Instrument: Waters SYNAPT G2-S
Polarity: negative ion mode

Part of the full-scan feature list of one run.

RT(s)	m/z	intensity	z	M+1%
485	682.317	7.1e2	-	-
485	864.517	4.0e2	-	-
485	824.540	3.0e2	-	-
486	435.204	1.1e3	-	-
486	524.277	6.5e2	-	-
486	498.259	3.8e2	-	-
486	656.883	3.4e2	-	-
486	876.675	3.3e2	-	-
486	744.476	3.1e2	-	-
486	927.671	2.8e2	-	-
486	501.320	2.7e2	-	-
486	187.097	2.6e2	-	-
486	282.251	2.4e2	-	-
486	150.916	2.2e2	-	-
487	441.225	1.5e3	1	26
487	920.553	9.1e2	1	45
487	410.859	5.8e2	-	-
487	772.583	3.8e2	-	-
487	682.254	3.6e2	-	-
487	465.305	3.2e2	-	-
487	906.560	3.0e2	-	-
487	552.259	2.9e2	-	-
487	177.903	2.7e2	-	-
487	309.643	2.7e2	-	-
487	714.314	2.6e2	-	-
487	570.280	2.3e2	-	-
487	742.540	2.1e2	-	-
488	620.290	1.1e3	-	-
488	523.228	1.0e3	-	-
488	453.225	8.6e2	-	-
488	809.515	6.6e2	-	-
488	643.304	5.7e2	-	-
488	311.168	3.3e2	-	-
488	270.133	3.3e2	-	-
488	838.540	3.2e2	-	-
488	748.396	2.6e2	-	-
488	504.309	2.6e2	-	-
489	547.287	6.0e2	-	-
489	268.868	5.7e2	-	-
489	832.659	5.4e2	-	-
489	317.639	4.5e2	-	-
489	478.847	4.1e2	-	-
489	1021.520	3.7e2	-	-
489	616.335	3.7e2	-	-
489	279.614	3.5e2	-	-
489	833.592	3.1e2	-	-
489	925.651	2.9e2	-	-
489	690.507	2.3e2	-	-
490	595.286	1.0e3	-	-
490	909.546	4.4e2	-	-
490	890.682	4.2e2	-	-
490	663.466	3.6e2	-	-
490	1089.509	3.3e2	-	-
490	451.245	2.8e2	-	-
490	659.257	2.3e2	-	-
491	855.657	5.1e2	-	-
491	687.232	3.7e2	-	-
491	800.665	3.7e2	-	-
491	732.591	3.3e2	-	-
491	591.215	3.1e2	-	-
491	549.240	3.0e2	-	-
491	771.636	2.8e2	-	-
492	263.132	1.0e3	-	-
492	342.872	1.0e3	-	-
492	860.691	6.9e2	1	40
492	713.311	5.3e2	-	-
492	670.320	5.0e2	-	-
492	790.594	4.9e2	-	-
492	614.266	4.9e2	-	-
492	728.638	4.6e2	-	-
492	621.289	3.9e2	-	-
492	325.182	3.6e2	-	-
492	667.307	3.5e2	-	-
492	404.843	3.2e2	-	-
492	361.202	3.1e2	-	-
492	903.517	3.0e2	-	-
492	805.574	2.9e2	-	-
492	956.546	2.7e2	-	-
492	542.245	2.4e2	-	-
492	100.926	2.3e2	-	-
493	301.071	1.4e3	-	-
493	789.528	4.1e2	-	-
493	619.246	3.7e2	-	-
493	900.495	3.2e2	-	-
493	644.315	3.2e2	-	-
493	668.620	2.8e2	-	-
493	761.531	2.7e2	-	-
494	596.292	4.2e2	-	-
494	793.361	4.1e2	-	-
496	502.292	5.1e2	-	-
496	524.296	3.4e2	-	-
496	555.321	2.7e2	-	-
496	857.605	2.6e2	-	-
497	523.317	1.2e3	-	-
497	609.248	1.2e3	-	-
497	435.205	1.0e3	-	-
497	818.584	1.0e3	-	-
497	975.554	5.5e2	-	-
497	605.230	5.3e2	-	-
497	303.233	3.7e2	-	-
497	663.294	3.3e2	-	-
497	466.295	3.2e2	-	-
497	295.137	2.3e2	-	-
498	317.138	1.3e3	-	-
498	229.160	1.0e3	-	-
498	468.244	7.5e2	-	-
498	661.318	5.9e2	-	-
498	273.151	4.9e2	-	-
498	569.180	4.9e2	-	-
498	691.490	4.0e2	-	-
498	874.721	3.5e2	-	-
498	617.232	3.1e2	-	-
499	679.227	1.1e3	-	-
499	721.375	7.3e2	-	-
499	484.302	7.0e2	-	-
499	812.552	5.6e2	-	-
500	672.337	9.9e2	-	-
500	437.221	9.4e2	-	-
500	568.264	8.3e2	-	-
500	499.266	8.0e2	-	-
500	347.186	6.1e2	-	-
500	498.256	5.0e2	-	-
500	746.560	4.8e2	-	-
500	517.256	4.1e2	-	-
500	834.617	3.5e2	-	-
501	283.136	4.2e2	-	-
501	515.296	3.9e2	-	-
502	593.253	8.8e2	-	-
502	830.669	7.9e2	-	-
502	684.335	7.2e2	-	-
502	450.261	7.2e2	-	-
502	497.251	6.8e2	-	-
502	1018.575	6.5e2	-	-
502	777.386	6.1e2	-	-
502	502.293	6.0e2	-	-
502	477.281	6.0e2	-	-
502	514.284	5.9e2	-	-
502	598.299	4.9e2	-	-
502	303.624	4.7e2	-	-
502	745.494	4.2e2	-	-
503	872.716	1.4e3	1	67
503	521.245	1.4e3	-	-
503	451.241	1.1e3	-	-
503	747.517	9.5e2	-	-
503	785.580	8.2e2	-	-
503	831.671	6.8e2	-	-
503	438.262	5.6e2	-	-
503	569.271	4.4e2	-	-
503	795.636	3.3e2	-	-
503	876.553	3.2e2	-	-
504	787.528	1.1e3	-	-
504	918.724	7.2e2	-	-
504	890.692	6.0e2	1	63
504	735.246	5.8e2	-	-
504	783.507	4.5e2	-	-
504	227.201	3.8e2	-	-
505	629.292	8.7e2	-	-
505	287.611	6.0e2	-	-
505	193.087	5.5e2	-	-
505	596.291	3.9e2	-	-
505	570.281	3.5e2	-	-
507	180.973	8.3e2	-	-
507	242.943	5.3e2	-	-
507	317.639	4.6e2	-	-
507	699.495	4.4e2	-	-
507	865.524	3.9e2	-	-
507	154.947	3.8e2	-	-
508	316.947	1.0e3	-	-
508	342.872	9.2e2	-	-
508	571.287	8.7e2	-	-
508	619.243	6.3e2	-	-
508	384.935	5.3e2	-	-
508	1025.462	5.3e2	-	-
508	889.549	4.8e2	-	-
508	846.674	3.7e2	-	-
508	310.931	2.8e2	-	-
508	789.625	2.5e2	-	-
509	747.391	1.5e3	1	32
509	537.326	6.0e2	-	-
509	856.610	4.8e2	-	-
509	794.518	4.3e2	-	-
509	682.253	3.9e2	-	-
509	146.961	3.8e2	-	-
509	807.590	3.4e2	-	-
509	755.222	3.2e2	-	-
509	511.300	3.1e2	-	-
510	520.266	1.2e3	-	-
510	507.233	6.8e2	-	-
510	523.309	3.2e2	-	-
510	932.513	3.1e2	-	-
510	372.305	2.8e2	-	-
511	986.475	3.9e2	-	-
511	545.271	3.9e2	-	-
511	368.796	3.9e2	-	-
511	478.846	3.9e2	-	-
511	309.644	3.7e2	-	-
511	903.548	3.4e2	-	-
511	400.216	2.6e2	-	-
512	643.308	1.2e3	1	36
512	200.881	7.4e2	-	-
512	769.371	5.9e2	-	-
512	268.867	5.8e2	-	-
512	790.598	5.3e2	-	-
512	691.508	3.7e2	-	-
512	257.847	3.6e2	-	-
512	640.346	3.2e2	-	-
512	865.514	3.2e2	-	-
513	807.380	1.2e3	-	-
513	502.291	6.1e2	-	-
513	927.517	4.8e2	-	-
513	618.223	3.4e2	-	-
514	350.125	6.3e2	-	-
514	856.600	5.4e2	-	-
514	365.074	5.4e2	-	-
514	691.489	4.3e2	-	-
514	668.618	4.1e2	-	-
514	673.218	3.6e2	-	-
514	784.621	3.1e2	-	-
515	538.248	6.4e2	-	-
515	648.459	5.6e2	-	-
515	873.710	5.3e2	-	-
515	291.163	5.0e2	-	-
516	747.510	1.0e3	-	-
516	687.232	6.8e2	-	-
516	675.334	5.2e2	-	-
516	761.519	5.2e2	-	-
516	746.505	3.8e2	-	-
516	535.264	3.0e2	-	-
518	206.898	1.3e3	-	-
518	777.386	6.4e2	-	-
518	832.653	5.6e2	-	-
518	905.543	5.5e2	-	-
518	687.337	5.1e2	-	-
518	452.921	4.7e2	-	-
518	521.269	4.2e2	-	-
519	241.217	9.2e2	-	-
519	609.174	7.0e2	-	-
519	309.152	5.5e2	-	-
519	522.286	4.4e2	-	-
519	802.394	3.5e2	-	-
519	718.530	3.4e2	-	-
520	463.297	1.4e3	-	-
520	578.218	1.2e3	-	-
520	699.295	8.2e2	-	-
520	316.632	7.2e2	-	-
520	465.262	5.5e2	-	-
520	618.210	5.5e2	-	-
520	569.181	4.6e2	-	-
520	300.810	4.2e2	-	-
520	575.259	2.9e2	-	-
521	365.140	1.3e3	-	-
521	437.070	5.2e2	-	-
521	183.012	5.1e2	-	-
521	520.305	4.9e2	-	-
521	755.381	4.4e2	-	-
521	712.369	3.9e2	-	-
521	384.934	3.8e2	-	-
521	796.637	3.0e2	-	-
522	903.517	5.7e2	-	-
522	454.283	4.5e2	-	-
522	846.671	4.4e2	-	-
522	486.279	3.1e2	-	-
523	312.132	1.5e3	2	30
523	729.562	5.4e2	-	-
523	900.498	4.7e2	-	-
523	691.177	4.7e2	-	-
523	755.220	3.9e2	-	-
523	997.515	3.4e2	-	-
524	277.145	1.4e3	-	-
524	389.197	7.1e2	-	-
524	739.366	6.9e2	-	-
524	233.155	5.7e2	-	-
524	808.537	2.8e2	-	-
525	615.333	1.3e3	-	-
525	482.260	9.9e2	-	-
525	925.652	5.5e2	-	-
525	579.219	5.5e2	-	-
525	537.281	3.7e2	-	-
526	585.339	1.4e3	1	28
526	427.236	9.8e2	-	-
526	827.419	7.6e2	-	-
526	747.495	6.8e2	-	-
526	819.592	5.1e2	-	-
526	800.663	4.6e2	-	-
526	598.305	4.3e2	-	-
526	552.207	4.1e2	-	-
526	919.723	3.8e2	-	-
526	625.196	3.3e2	-	-
526	629.291	2.9e2	-	-
527	824.546	5.8e2	-	-
527	821.519	4.2e2	-	-
527	652.454	4.1e2	-	-
527	564.331	3.7e2	-	-
527	572.290	3.6e2	-	-
529	317.639	6.1e2	-	-
529	361.202	5.6e2	-	-
529	927.517	4.3e2	-	-
529	830.671	3.9e2	-	-
530	256.846	1.5e3	-	-
530	827.411	1.2e3	1	35
530	755.391	7.7e2	-	-
530	553.271	5.9e2	-	-
530	279.233	5.9e2	-	-
530	728.639	5.8e2	-	-
530	879.534	4.6e2	-	-
530	809.385	4.0e2	-	-
530	871.404	3.1e2	-	-
530	1022.528	3.1e2	-	-
531	377.161	1.1e3	-	-
531	566.345	7.9e2	-	-
531	520.304	4.7e2	-	-
531	879.410	3.6e2	-	-
532	730.462	1.1e3	-	-
532	659.334	8.8e2	-	-
532	771.636	8.0e2	-	-
532	798.647	7.0e2	-	-
532	491.277	6.8e2	-	-
532	506.288	6.1e2	-	-
532	714.253	6.0e2	-	-
532	668.619	5.5e2	-	-
532	882.620	5.0e2	-	-
532	876.495	4.8e2	-	-
532	884.460	4.0e2	-	-
533	878.527	8.2e2	-	-
533	781.297	7.6e2	-	-
533	805.576	6.4e2	-	-
533	735.292	5.5e2	-	-
533	717.519	4.9e2	-	-
533	622.303	4.6e2	-	-
533	932.516	4.5e2	-	-
533	882.429	3.9e2	-	-
533	803.394	3.7e2	-	-
534	955.545	1.5e3	-	-
534	682.316	8.4e2	-	-
534	553.275	6.7e2	-	-
534	731.525	6.0e2	-	-
534	787.386	5.7e2	-	-
534	801.400	5.4e2	-	-
534	681.622	4.5e2	-	-
534	712.367	4.5e2	-	-
534	649.462	3.5e2	-	-
535	776.381	1.4e3	-	-
535	785.241	1.1e3	-	-
535	883.442	8.7e2	-	-
535	607.281	8.2e2	-	-
535	100.934	7.9e2	-	-
535	761.529	6.6e2	-	-
535	613.297	5.6e2	-	-
535	347.151	5.4e2	-	-
535	152.996	5.0e2	-	-
535	1089.508	4.6e2	-	-
535	822.552	4.5e2	-	-
535	839.529	4.4e2	-	-
535	780.588	3.8e2	-	-
535	677.514	3.6e2	-	-
535	718.531	3.3e2	-	-
536	772.394	9.1e2	-	-
536	799.664	8.0e2	1	55
536	858.615	7.1e2	-	-
536	807.590	5.2e2	-	-
536	289.618	4.5e2	-	-
536	795.520	3.9e2	-	-
536	904.569	3.7e2	-	-
536	819.592	3.5e2	-	-
537	597.303	9.8e2	-	-
537	832.661	7.9e2	-	-
537	465.261	5.4e2	-	-
537	867.444	5.3e2	-	-
537	568.262	4.9e2	-	-
537	731.471	4.8e2	-	-
537	799.386	4.5e2	-	-
537	927.525	4.2e2	-	-
537	282.251	4.0e2	-	-
537	300.809	4.0e2	-	-
538	826.404	1.3e3	-	-
538	745.248	1.2e3	1	42
538	421.188	8.3e2	-	-
538	929.602	6.7e2	-	-
538	901.502	5.8e2	-	-
538	323.168	5.5e2	-	-
538	786.244	5.1e2	-	-
538	845.671	4.9e2	-	-
538	831.497	4.1e2	-	-
538	803.282	4.1e2	-	-
538	778.576	4.1e2	-	-
540	841.396	1.1e3	-	-
540	728.554	8.6e2	-	-
540	217.854	8.0e2	-	-
540	683.636	8.0e2	-	-
540	878.537	7.1e2	-	-
540	787.388	6.3e2	-	-
540	343.156	6.1e2	-	-
540	901.549	5.5e2	-	-
540	673.317	5.1e2	-	-
540	528.307	4.9e2	-	-
540	629.330	4.9e2	-	-
541	289.120	1.0e3	-	-
541	607.285	9.1e2	-	-
541	523.311	5.6e2	-	-
541	195.906	4.2e2	-	-
